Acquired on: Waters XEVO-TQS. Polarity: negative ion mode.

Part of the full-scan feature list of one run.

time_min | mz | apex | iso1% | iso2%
3.43 | 510.581 | 3.4e6 | - | -
3.47 | 508.469 | 6.5e6 | - | -
3.47 | 208.605 | 2.9e6 | - | -
3.50 | 628.350 | 3.2e6 | - | -
3.50 | 509.109 | 3.1e6 | - | -
3.50 | 208.925 | 2.7e6 | - | -
3.50 | 208.413 | 2.1e6 | - | -
3.50 | 274.274 | 2.0e6 | - | -
3.53 | 508.789 | 5.1e6 | - | -
3.57 | 311.461 | 6.7e6 | - | -
3.57 | 286.947 | 3.6e6 | - | -
3.57 | 628.414 | 3.4e6 | - | -
3.57 | 412.397 | 2.4e6 | - | -
3.57 | 215.133 | 2.3e6 | - | -
3.57 | 287.075 | 2.3e6 | - | -
3.57 | 313.509 | 2.0e6 | - | -
3.60 | 550.136 | 2.8e6 | - | -
3.60 | 432.751 | 2.4e6 | - | -
3.64 | 431.727 | 3.9e6 | - | -
3.64 | 274.466 | 3.4e6 | - | -
3.64 | 208.541 | 3.3e6 | - | -
3.64 | 214.429 | 3.1e6 | - | -
3.64 | 509.557 | 2.8e6 | - | -
3.67 | 448.880 | 3.2e6 | - | -
3.67 | 510.069 | 3.0e6 | - | -
3.67 | 286.563 | 2.3e6 | - | -
3.67 | 552.696 | 2.0e6 | - | -
3.70 | 286.627 | 3.9e6 | - | -
3.70 | 286.819 | 3.4e6 | - | -
3.70 | 286.307 | 2.3e6 | - | -
3.74 | 95.316 | 2.9e6 | - | -
3.74 | 156.633 | 2.3e6 | - | -
3.74 | 140.823 | 2.2e6 | - | -
3.77 | 209.053 | 3.6e6 | - | -
3.77 | 412.909 | 2.3e6 | - | -
3.77 | 432.111 | 2.0e6 | - | -
3.77 | 161.625 | 1.9e6 | - | -
3.81 | 432.431 | 3.0e6 | - | -
3.81 | 510.773 | 2.7e6 | - | -
3.81 | 551.160 | 2.2e6 | - | -
